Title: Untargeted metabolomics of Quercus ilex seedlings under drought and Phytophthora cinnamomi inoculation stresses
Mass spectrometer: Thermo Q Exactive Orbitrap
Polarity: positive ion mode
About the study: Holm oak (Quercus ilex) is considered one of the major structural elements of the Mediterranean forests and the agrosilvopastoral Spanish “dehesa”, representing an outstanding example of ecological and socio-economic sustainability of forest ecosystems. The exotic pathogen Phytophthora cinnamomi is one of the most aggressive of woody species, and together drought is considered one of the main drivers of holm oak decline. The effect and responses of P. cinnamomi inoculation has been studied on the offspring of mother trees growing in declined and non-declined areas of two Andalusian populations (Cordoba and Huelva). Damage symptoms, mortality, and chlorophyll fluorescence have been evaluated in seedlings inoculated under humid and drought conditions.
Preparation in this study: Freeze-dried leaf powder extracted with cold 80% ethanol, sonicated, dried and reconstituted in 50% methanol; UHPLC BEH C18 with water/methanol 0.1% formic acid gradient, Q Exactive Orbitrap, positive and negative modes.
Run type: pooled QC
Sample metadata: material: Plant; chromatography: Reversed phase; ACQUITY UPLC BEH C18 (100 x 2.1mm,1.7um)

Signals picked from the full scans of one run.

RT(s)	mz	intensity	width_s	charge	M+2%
445	251.1613	6.4e6	3	1	-
445	547.3442	4.3e6	4	1	6
445	279.1925	2.7e6	3	1	-
445	231.1350	2.5e6	4	1	-
445	211.1688	2.4e6	3	1	-
445	525.3623	1.7e6	4	1	-
445	246.2059	1.5e6	3	-	-
446	134.9962	7.7e6	2	-	-
446	439.1929	3.0e6	4	1	-
446	291.1197	1.6e6	3	-	-
447	195.1740	4.5e6	3	1	-
447	423.2344	1.6e6	7	1	-
447	177.1634	7.1e6	3	1	-
447	238.1772	4.0e6	3	1	-
447	216.1954	3.1e6	3	1	-
448	701.4923	2.9e6	3	2	-
448	134.9961	7.4e6	1	1	-
448	123.1165	4.2e6	4	1	-
448	348.2010	2.7e6	3	1	-
448	679.5104	1.7e6	3	2	-
448	690.5013	1.5e6	3	2	-
448	151.1114	1.8e6	3	-	-
448	313.1638	1.8e6	3	1	-
449	125.9860	6.4e6	5	-	-
449	487.2139	6.8e6	4	1	-
449	577.2244	2.6e6	3	-	-
449	482.2586	1.8e6	4	1	-
449	441.2452	1.4e6	5	1	-
449	231.0987	3.8e6	4	1	-
450	547.2139	1.0e7	3	1	6
450	542.2586	1.6e6	3	1	-
450	541.2244	4.5e6	3	1	-
451	439.2293	3.2e6	4	1	-
451	341.2657	2.1e6	4	1	-
452	466.2638	6.4e6	3	1	4
452	163.0386	2.3e6	3	-	-
452	181.0491	2.2e6	3	-	-
452	177.0543	1.3e7	3	1	-
452	223.0961	9.9e6	3	1	-
452	149.0230	9.0e6	3	1	-
452	545.3284	2.4e6	3	1	-
452	539.2825	1.3e6	9	1	-
453	531.2766	1.5e6	4	1	-
453	515.2830	1.4e6	4	1	-
454	736.0524	1.3e6	4	-	-
454	758.0343	2.6e6	4	2	-
454	307.2626	2.4e6	4	1	-
454	125.9860	6.5e6	5	-	-
454	253.1793	1.9e6	3	1	-
454	747.0434	1.4e6	4	2	-
455	293.1718	1.1e7	3	1	-
455	235.1688	2.8e6	4	1	-
455	137.1322	1.8e6	6	-	-
455	736.5539	1.4e6	4	2	-
455	193.1584	3.1e6	4	1	-
455	334.2217	2.2e6	3	1	-
455	267.1949	1.8e6	3	1	-
455	339.1772	6.8e6	3	1	-
455	547.2138	5.4e6	4	1	6
455	233.1506	2.4e6	3	1	-
456	239.2000	1.8e6	3	1	-
456	203.1791	8.2e6	4	1	-
456	423.2344	5.2e6	3	1	-
456	527.2452	3.7e6	5	1	-
456	188.2004	2.8e6	3	1	-
456	585.1930	2.0e6	3	1	-
456	221.1895	3.1e6	4	1	-
456	147.1165	1.7e6	4	1	-
457	131.0101	2.1e6	152	-	-
457	213.1482	1.7e6	3	1	-
457	221.1144	1.0e7	3	1	-
457	181.1219	8.3e6	3	1	-
457	199.1325	7.3e6	3	1	-
457	439.2293	4.6e6	3	1	-
457	219.1739	2.6e6	5	1	-
457	201.1634	2.2e6	3	1	-
457	639.2975	1.8e6	3	1	-
457	369.1688	1.5e6	3	1	-
458	125.9860	6.5e6	3	-	-
458	683.2661	1.6e6	3	1	-
458	575.2817	1.6e6	3	1	-
458	263.1637	4.9e6	3	1	-
459	491.2241	1.8e6	3	1	-
459	213.1844	1.6e6	3	1	-
460	195.1740	2.4e6	3	1	-
460	177.1634	2.0e6	3	1	-
460	814.5763	1.9e6	4	2	-
460	515.2832	1.8e6	4	1	-
460	537.2659	7.8e6	3	1	-
460	545.3285	1.9e6	3	1	-
460	532.3106	1.5e6	3	1	-
460	345.1537	1.4e6	3	1	-
461	180.1355	5.3e6	3	1	-
461	139.0543	1.5e6	210	-	-
462	125.9860	6.8e6	3	-	-
462	307.2626	1.4e6	4	1	-
463	277.1769	2.7e6	8	1	-
464	233.1507	2.8e6	3	1	-
464	175.1478	1.7e6	4	1	-
464	134.9962	8.1e6	14	-	-
465	499.2141	1.4e6	3	1	-
466	203.1791	5.5e6	4	1	-
466	418.2790	1.6e6	3	1	-
466	423.2345	4.6e6	3	1	-
466	363.3098	5.2e6	4	1	-
466	279.1926	3.5e6	7	1	-
466	555.2766	3.0e6	4	1	-
466	455.2243	1.9e6	3	1	-
467	125.9860	7.0e6	3	-	-
467	327.2888	2.8e6	4	1	-
467	309.2782	1.5e6	4	-	-
467	345.2993	1.8e6	5	1	-
468	291.2678	2.5e6	4	1	-
468	475.1929	6.8e6	3	1	4
469	245.1507	1.4e6	3	-	-
470	125.9860	7.3e6	4	-	-
471	251.1249	1.0e7	3	1	-
471	231.1350	2.5e6	3	1	-
471	165.1270	2.3e6	3	1	-
471	227.1037	2.3e6	3	1	-
471	257.1742	2.1e6	3	1	-
471	243.1586	2.0e6	3	1	-
471	246.1695	1.7e6	3	-	-
471	229.1431	1.6e6	3	-	-
471	147.1165	1.4e6	3	-	-
471	209.1533	2.3e6	5	1	-
472	235.1662	2.2e6	4	-	-
472	125.9860	7.4e6	2	-	-
472	529.3335	3.0e6	3	1	-
472	244.1904	1.3e7	3	1	-
472	266.1722	1.3e7	3	1	-
472	535.2504	1.4e6	4	1	-
472	227.1637	1.4e6	5	1	-
473	226.1797	8.1e6	3	1	-
473	527.2453	5.3e6	4	1	4
473	351.2135	3.5e6	3	1	-
473	384.2794	1.7e6	8	-	-
473	229.1794	4.9e6	3	1	-
473	251.1613	3.5e6	3	1	-
474	125.9860	7.4e6	7	-	-
475	359.0754	3.8e6	3	1	-
475	381.0573	3.0e6	3	1	-
475	293.2106	1.5e6	5	-	-
475	315.1925	2.0e6	3	1	-
476	489.3565	1.6e6	4	1	-
476	228.1955	1.2e7	3	1	-
476	251.1248	1.7e6	3	1	-
477	250.1773	7.2e6	3	1	-
477	165.1270	1.7e6	3	1	-
477	313.1404	1.4e6	3	1	-
477	673.3910	9.7e6	4	1	10
477	453.3353	4.4e6	3	1	5
477	517.2398	2.8e6	3	1	-
477	668.4356	1.4e6	4	1	-
478	249.1456	1.8e6	3	1	-
479	277.1770	5.2e6	3	1	-
479	255.1950	1.8e6	3	1	-
479	203.1791	4.0e6	5	1	-
479	423.2345	3.6e6	4	1	-
479	221.1896	2.4e6	4	-	-
480	241.1405	1.6e6	3	-	-
480	539.2820	1.8e6	7	1	-
480	134.9962	8.8e6	18	1	-
480	193.1584	3.8e6	3	1	-
480	233.1507	3.0e6	3	1	-
482	367.2811	4.3e6	4	1	-
482	819.4486	3.5e6	4	1	12
482	521.2711	3.3e6	4	1	-
482	279.1925	2.5e6	6	1	-
483	453.3353	3.1e6	4	1	-
483	239.1248	2.2e6	3	1	-
483	217.1430	1.4e6	3	-	-
484	277.1769	6.6e6	3	1	-
484	783.1905	2.2e6	5	1	18
484	805.1723	2.1e6	5	1	15
484	531.3493	4.6e6	4	1	5
484	255.1949	2.6e6	3	1	-
484	501.2085	1.6e6	3	1	-
484	105.0332	1.3e6	3	-	-
485	235.1662	1.8e6	3	-	-
485	383.2760	9.6e6	3	1	-
485	537.2659	4.7e6	4	1	-
485	307.2626	1.8e6	3	1	-
486	689.3860	1.6e6	3	1	-
486	409.1613	1.5e6	3	1	-
488	385.2916	3.0e6	3	1	-
489	134.9962	9.0e6	7	-	-
489	259.1663	1.4e6	4	1	-
490	333.2628	4.8e6	3	1	-
490	355.2447	4.5e6	3	1	-
490	237.1845	3.3e6	3	1	-
491	531.3495	5.1e6	4	1	5
491	671.3752	4.3e6	3	1	-
491	353.2292	3.0e6	3	1	-
491	527.2453	2.5e6	3	1	-
491	451.3198	2.4e6	3	1	-
491	529.3337	4.4e6	3	1	-
491	557.2922	2.0e6	6	1	-
491	251.0586	1.6e6	3	-	-
492	668.4357	5.4e6	3	1	11
